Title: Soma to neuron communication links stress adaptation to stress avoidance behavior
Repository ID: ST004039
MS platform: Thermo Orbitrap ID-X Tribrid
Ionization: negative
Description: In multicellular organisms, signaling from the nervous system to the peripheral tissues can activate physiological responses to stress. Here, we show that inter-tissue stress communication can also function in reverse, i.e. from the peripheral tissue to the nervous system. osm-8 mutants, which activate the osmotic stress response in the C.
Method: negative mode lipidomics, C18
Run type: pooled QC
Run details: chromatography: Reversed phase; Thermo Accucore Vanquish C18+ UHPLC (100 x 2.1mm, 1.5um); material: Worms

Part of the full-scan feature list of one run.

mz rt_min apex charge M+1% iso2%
599.2198 2.89 7.2e4 - - -
455.2647 2.89 5.6e4 - - -
393.2126 2.89 5.0e4 - - -
361.1324 2.89 5.0e4 - - -
501.3432 2.89 4.8e4 - - -
519.3173 2.89 4.5e4 - - -
597.2888 2.92 2.2e5 - - -
429.1761 2.92 5.7e4 - - -
330.2648 2.94 3.1e5 1 23 -
423.2025 2.94 1.8e5 - - -
603.3390 2.94 1.8e5 - - -
337.1426 2.94 1.6e5 - - -
752.4346 2.94 1.1e5 - - -
515.2495 2.94 7.2e4 - - -
529.2652 2.94 6.7e4 - - -
284.1219 2.94 5.7e4 - - -
462.2422 2.94 5.2e4 - - -
415.1604 2.94 5.0e4 - - -
323.1498 2.94 4.4e4 - - -
458.8536 2.97 3.3e5 - - -
456.8561 2.97 3.0e5 - - -
460.8509 2.97 1.4e5 - - -
454.8583 2.97 1.1e5 - - -
520.3850 2.97 7.5e4 - - -
320.2593 2.97 7.3e4 - - -
339.1393 2.97 6.3e4 - - -
531.2443 2.97 5.9e4 - - -
742.4296 2.97 5.4e4 - - -
300.1532 2.97 5.1e4 - - -
345.1187 2.97 5.0e4 - - -
264.1603 2.99 2.9e5 1 18 -
634.3721 2.99 1.7e5 - - -
389.3269 2.99 1.2e5 - - -
490.2934 2.99 6.1e4 - - -
473.2025 2.99 5.5e4 - - -
549.2550 2.99 5.0e4 - - -
615.2997 2.99 4.7e4 - - -
442.2062 3.02 1.8e5 - - -
598.2917 3.02 7.3e4 - - -
365.2119 3.07 3.1e5 1 27 -
530.2881 3.07 7.5e4 - - -
364.2043 3.07 5.4e4 - - -
492.2727 3.09 1.3e5 - - -
547.3128 3.09 6.8e4 - - -
665.0610 3.12 1.0e5 - - -
350.2464 3.15 1.1e5 - - -
433.2803 3.15 4.9e4 - - -
333.2435 3.15 4.8e4 - - -
367.0886 3.17 2.4e5 - - -
734.4243 3.17 1.5e5 - - -
429.1064 3.17 1.1e5 - - -
377.1638 3.17 1.1e5 - - -
365.1639 3.20 1.6e5 - - -
976.5392 3.20 6.0e4 - - -
296.2593 3.20 5.9e4 - - -
309.2797 3.20 5.8e4 - - -
457.3167 3.20 5.4e4 - - -
406.2959 3.20 4.9e4 - - -
297.0976 3.20 4.4e4 - - -
560.2966 3.22 3.4e5 1 30 -
489.2338 3.22 1.3e5 - - -
377.2652 3.22 1.2e5 - - -
425.1852 3.22 1.1e5 - - -
573.3298 3.22 8.7e4 - - -
460.3274 3.22 8.5e4 - - -
642.3000 3.22 6.9e4 - - -
360.2751 3.22 6.6e4 - - -
261.1705 3.22 6.0e4 - - -
575.3071 3.22 5.8e4 - - -
436.3065 3.22 5.5e4 - - -
491.2131 3.22 5.3e4 - - -
429.3217 3.22 4.8e4 - - -
1006.6844 3.25 1.8e5 1 70 -
492.3091 3.25 8.6e4 - - -
566.3462 3.25 7.2e4 - - -
274.1376 3.25 6.0e4 - - -
513.2700 3.25 4.6e4 - - -
359.2434 3.25 4.6e4 - - -
357.2044 3.25 4.6e4 - - -
499.2910 3.25 4.4e4 - - -
313.2747 3.27 2.0e5 - - -
506.3248 3.27 9.0e4 - - -
662.3647 3.27 8.8e4 - - -
443.1919 3.27 7.5e4 - - -
666.3985 3.27 7.5e4 - - -
341.1236 3.27 5.7e4 - - -
373.2592 3.27 5.5e4 - - -
281.1029 3.27 5.2e4 - - -
605.3177 3.27 5.1e4 - - -
390.2856 3.27 4.9e4 - - -
563.3608 3.27 4.5e4 - - -
274.1012 3.27 4.4e4 - - -
669.4083 3.30 3.4e5 1 26 -
381.1406 3.30 2.9e5 - - -
1115.7970 3.30 1.7e5 - - -
573.3900 3.30 1.5e5 - - -
1108.7530 3.30 1.4e5 - - -
513.3685 3.30 1.4e5 - - -
411.2748 3.30 1.2e5 - - -
461.2025 3.30 1.0e5 - - -
273.1706 3.30 5.7e4 - - -
751.4113 3.30 5.5e4 - - -
448.2265 3.30 5.2e4 - - -
589.2862 3.30 5.1e4 - - -
342.2647 3.32 1.2e5 - - -
524.2987 3.32 6.3e4 - - -
561.3282 3.32 5.2e4 - - -
551.3071 3.32 4.4e4 - - -
310.2386 3.35 4.0e5 1 17 -
402.2857 3.35 2.2e5 - - -
325.1293 3.35 5.5e4 - - -
344.2803 3.37 1.8e5 - - -
447.0636 3.37 1.7e5 1 31 -
261.0978 3.37 9.5e4 - - -
682.3925 3.37 9.4e4 - - -
696.4086 3.37 5.4e4 - - -
766.4503 3.37 4.7e4 - - -
563.2708 3.40 6.0e4 - - -
515.2858 3.40 5.7e4 - - -
254.2204 3.40 5.6e4 - - -
573.2912 3.40 4.4e4 - - -
560.2966 3.42 2.0e5 - - -
263.2014 3.42 1.6e5 - - -
585.3302 3.42 7.1e4 - - -
309.1706 3.42 4.5e4 - - -
301.0926 3.42 4.4e4 - - -
678.3982 3.45 3.3e5 1 38 -
383.2799 3.45 1.5e5 - - -
481.2287 3.45 4.3e4 - - -
283.2277 3.47 1.8e5 - - -
693.0920 3.47 1.0e5 - - -
461.3117 3.47 9.8e4 - - -
760.4397 3.47 6.7e4 - - -
367.2486 3.47 6.2e4 - - -
485.3124 3.47 4.9e4 - - -
716.4138 3.47 4.7e4 - - -
315.2175 3.47 4.6e4 - - -
411.2021 3.47 4.6e4 - - -
561.3353 3.50 1.9e5 - - -
575.0930 3.50 1.6e5 1 49 -
361.1325 3.50 1.2e5 - - -
664.3825 3.50 1.2e5 - - -
439.3425 3.50 1.1e5 - - -
948.5214 3.50 9.6e4 - - -
774.4548 3.50 9.3e4 - - -
724.4405 3.50 8.6e4 - - -
624.3323 3.50 8.3e4 - - -
457.2439 3.50 7.9e4 - - -
632.3567 3.50 7.6e4 - - -
357.2643 3.50 6.5e4 - - -
330.1639 3.50 5.0e4 - - -
369.2279 3.50 4.8e4 - - -
962.5577 3.50 4.7e4 - - -
513.1285 3.53 2.2e5 - - -
606.3777 3.53 1.8e5 - - -
319.2276 3.53 1.8e5 - - -
435.1513 3.53 1.7e5 - - -
285.2434 3.53 1.7e5 - - -
369.2643 3.53 1.1e5 - - -
399.2748 3.53 9.7e4 - - -
471.2232 3.53 9.4e4 - - -
256.1998 3.53 9.3e4 - - -
339.2537 3.53 8.5e4 - - -
425.2905 3.53 8.3e4 - - -
507.3322 3.53 8.2e4 - - -
441.2849 3.53 6.4e4 - - -
413.3269 3.55 1.9e5 1 30 -
301.2019 3.55 1.9e5 - - -
730.4296 3.55 1.8e5 1 62 -
455.3375 3.55 1.5e5 - - -
387.2748 3.55 1.4e5 - - -
447.3112 3.55 1.1e5 - - -
467.3375 3.55 1.0e5 - - -
576.3303 3.55 9.0e4 - - -
443.3011 3.55 8.5e4 - - -
397.2227 3.55 8.5e4 - - -
381.3007 3.55 8.4e4 - - -
509.3845 3.55 7.7e4 - - -
545.2601 3.55 7.6e4 - - -
469.3168 3.55 5.6e4 - - -
311.1135 3.55 5.5e4 - - -
515.1263 3.55 5.0e4 - - -
313.2383 3.58 2.7e5 - - -
487.3274 3.58 2.0e5 - - -
340.2934 3.58 1.4e5 - - -
325.2383 3.58 1.4e5 - - -
858.4762 3.58 1.1e5 - - -
257.2121 3.58 9.7e4 - - -
513.3794 3.58 8.9e4 - - -
924.5232 3.58 8.2e4 - - -
315.2539 3.58 8.0e4 - - -
944.5487 3.58 7.9e4 - - -
487.2180 3.58 7.5e4 - - -
328.2573 3.58 7.2e4 - - -
485.3844 3.58 7.1e4 - - -
499.3273 3.58 5.7e4 - - -
346.2595 3.58 5.5e4 - - -
451.2006 3.60 3.5e5 - - -
530.1973 3.60 3.0e5 1 35 -
372.2752 3.60 2.7e5 - - -
